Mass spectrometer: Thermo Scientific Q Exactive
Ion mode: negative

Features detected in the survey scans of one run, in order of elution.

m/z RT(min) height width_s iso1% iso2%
115.076 4.62 4.8e5 3 10 -
976.270 4.62 2.8e5 16 - -
72.943 4.63 9.5e5 6 - -
405.897 4.63 4.9e5 3 - -
87.045 4.63 4.3e5 107 - -
135.045 4.64 3.2e5 2 - -
85.999 4.66 8.5e5 40 - -
401.153 4.66 3.8e5 20 - -
255.985 4.66 1.6e5 17 - -
978.268 4.66 1.5e5 15 49 -
138.019 4.67 2.7e5 126 10 -
406.421 4.68 4.1e5 3 - -
83.025 4.68 3.0e5 34 - -
480.116 4.68 2.1e5 18 - -
106.041 4.68 1.4e5 6 - -
115.076 4.69 4.5e5 75 - -
478.120 4.69 3.3e5 18 - -
586.124 4.69 1.4e5 22 - -
96.970 4.72 2.4e5 26 - -
533.120 4.72 2.8e5 25 - -
531.123 4.73 2.9e5 23 - -
407.426 4.73 1.3e5 2 - -
105.989 4.74 1.6e5 134 - -
406.437 4.76 1.9e5 6 28 -
406.422 4.79 2.2e5 5 - -
135.045 4.82 3.1e5 62 - -
134.894 4.96 1.9e5 82 - -
222.010 5.10 1.9e5 143 - -
118.001 5.20 2.0e5 146 - -
116.004 5.34 3.0e5 146 - -
224.007 5.35 2.4e5 142 - -
148.040 5.44 3.2e5 94 11 -
106.041 6.00 1.3e5 2 - -
153.981 6.20 1.9e5 65 - -
144.035 6.46 1.4e5 174 - -
122.061 6.55 2.0e5 80 - -
138.056 6.62 3.2e5 81 - -
166.051 6.72 5.7e5 86 - -
206.040 6.73 4.6e5 80 - -
169.070 6.76 5.0e5 83 - -
151.059 6.76 1.6e5 78 - -
481.322 6.87 1.4e5 26 - -
784.336 6.93 1.2e5 26 - -
331.149 6.96 3.9e5 15 - -
330.156 6.96 2.3e5 14 - -
236.105 7.00 3.5e5 15 - -
221.154 7.01 2.3e5 16 - -
149.024 7.05 1.3e5 19 - -
839.336 7.06 1.4e5 26 - -
515.326 7.09 1.4e5 30 - -
286.604 7.16 4.4e5 4 31 -
83.025 7.16 3.2e5 9 - -
294.601 7.16 2.8e5 4 43 -
592.225 7.16 1.6e5 5 - -
289.617 7.16 1.6e5 4 - -
461.249 7.17 3.8e5 4 68 -
208.986 7.17 2.7e5 15 - -
267.090 7.17 1.5e5 11 - -
200.050 7.17 1.3e5 3 - -
328.161 7.17 5.1e5 3 40 -
122.976 7.17 4.6e5 14 - -
341.170 7.17 4.1e5 3 45 -
348.177 7.17 2.9e5 3 42 -
241.030 7.17 2.7e5 9 - -
265.075 7.17 2.5e5 7 - -
923.504 7.17 2.3e5 3 45 -
243.046 7.17 1.8e5 9 - -
498.262 7.17 1.7e5 4 - -
885.549 7.17 1.4e5 4 - -
334.162 7.17 1.3e5 2 - -
221.034 7.18 9.6e5 56 - -
604.297 7.18 9.5e5 4 32 17
643.288 7.18 4.4e5 3 - -
406.167 7.18 3.5e5 5 - -
580.361 7.18 3.4e5 3 28 -
626.346 7.18 3.3e5 4 39 27
343.149 7.18 3.0e5 3 41 -
189.004 7.18 2.9e5 3 - -
218.034 7.18 2.6e5 52 - -
513.911 7.18 2.3e5 2 - -
335.152 7.18 2.1e5 4 - -
161.009 7.18 2.1e5 4 - -
645.303 7.18 2.0e5 4 - -
546.314 7.18 1.9e5 5 - -
572.348 7.18 1.9e5 4 - -
479.298 7.18 1.9e5 3 - -
314.081 7.18 1.8e5 4 - -
697.356 7.18 1.8e5 4 - -
605.323 7.18 1.7e5 4 - -
327.959 7.18 1.7e5 3 - -
327.181 7.18 1.7e5 3 - -
448.216 7.18 1.7e5 3 - -
464.247 7.18 1.5e5 3 - -
356.677 7.18 1.4e5 2 - -
337.167 7.18 1.4e5 4 - -
243.027 7.18 1.3e5 5 - -
620.336 7.18 1.3e5 4 - -
438.231 7.18 1.2e5 3 - -
476.278 7.18 7.3e5 4 27 -
336.159 7.18 5.1e5 3 41 -
467.155 7.18 3.4e5 2 21 -
329.170 7.18 3.0e5 3 39 -
317.160 7.18 2.2e5 3 - -
242.176 7.18 2.1e5 3 - -
71.013 7.18 1.9e5 5 - -
270.618 7.18 1.7e5 4 - -
356.175 7.18 1.7e5 5 - -
177.040 7.18 1.3e5 4 - -
319.176 7.18 1.2e5 5 - -
412.216 7.18 1.2e5 3 - -
508.340 7.19 6.7e5 4 31 -
528.308 7.19 4.2e5 4 31 -
457.236 7.19 3.4e5 4 32 -
398.104 7.19 2.1e5 4 - -
490.264 7.19 1.8e5 3 - -
462.232 7.19 1.8e5 3 - -
263.130 7.19 1.4e5 3 - -
95.025 7.19 1.3e5 5 - -
192.066 7.19 6.9e5 7 12 -
410.200 7.19 6.6e5 3 29 -
555.349 7.19 6.3e5 4 - -
478.294 7.19 6.0e5 4 - -
544.317 7.19 5.7e5 5 38 -
433.235 7.19 5.2e5 5 26 -
568.267 7.19 5.1e5 4 31 -
409.236 7.19 4.2e5 3 17 -
604.317 7.19 4.1e5 3 - -
435.251 7.19 2.9e5 4 - -
576.286 7.19 2.7e5 4 42 -
504.309 7.19 2.5e5 4 - -
488.247 7.19 2.4e5 3 33 -
597.305 7.19 2.4e5 3 40 -
271.041 7.19 2.0e5 5 - -
460.216 7.19 2.0e5 3 - -
466.293 7.19 1.9e5 4 - -
134.894 7.19 1.7e5 6 - -
446.201 7.19 1.7e5 3 - -
327.154 7.19 1.6e5 4 - -
557.915 7.19 1.5e5 4 - -
644.291 7.19 1.5e5 3 - -
584.349 7.19 1.2e5 2 - -
260.104 7.20 2.8e5 4 - -
528.285 7.20 2.0e5 5 - -
224.165 7.20 1.8e5 10 - -
481.236 7.20 1.6e5 3 - -
595.288 7.20 5.8e5 4 26 -
305.160 7.20 3.2e5 5 - -
142.998 7.20 2.7e5 12 - -
544.267 7.21 3.4e5 4 33 -
513.919 7.21 1.5e5 2 - -
496.247 7.21 1.3e5 3 - -
297.614 7.21 1.3e5 5 - -
462.286 7.21 1.3e5 6 - -
496.268 7.21 2.2e5 4 - -
571.288 7.21 1.8e5 6 - -
226.996 7.22 3.2e5 17 - -
96.970 7.22 1.2e5 14 - -
208.934 7.22 2.9e5 16 - -
210.931 7.23 1.3e5 9 - -
598.492 7.25 1.6e5 16 - -
285.126 7.25 1.5e5 7 - -
571.991 7.25 1.4e5 22 - -
594.498 7.27 1.3e5 19 - -
118.041 7.28 1.4e5 55 - -
100.004 7.29 2.5e5 18 - -
622.997 7.29 1.6e5 18 - -
330.919 7.32 1.6e5 21 - -
231.077 7.33 2.3e5 7 - -
661.275 7.33 1.7e5 7 - -
660.663 7.35 1.8e5 2 - -
599.490 7.35 1.4e5 19 - -
183.060 7.35 1.3e5 51 - -
530.279 7.36 4.9e5 7 34 -
597.494 7.36 2.2e5 46 - -
585.996 7.36 1.2e5 9 - -
732.664 7.38 1.5e5 19 - -
764.005 7.39 1.2e5 39 - -
545.489 7.39 1.4e5 39 - -
178.051 7.44 3.3e5 8 - -
284.267 7.47 1.4e5 27 - -
625.993 7.47 1.2e5 20 - -
781.008 7.48 1.2e5 3 - -
143.027 7.49 1.5e5 25 - -
234.048 7.49 1.4e5 27 - -
172.098 7.51 2.2e5 10 - -
498.262 7.52 5.3e5 6 30 -
462.286 7.52 2.0e5 6 32 -
130.087 7.52 1.7e5 28 - -
193.062 7.52 1.4e5 6 - -
605.662 7.52 2.0e5 12 - -
280.042 7.52 1.6e5 21 - -
500.259 7.54 1.8e5 7 - -
281.036 7.54 4.5e5 23 - -
263.628 7.54 2.1e5 6 - -
243.062 7.55 2.4e5 22 - -
621.998 7.55 2.2e5 4 - -
499.323 7.55 1.5e5 10 - -
500.278 7.56 6.0e5 7 40 31
326.487 7.56 3.0e5 46 - -
528.263 7.56 1.9e5 7 40 -
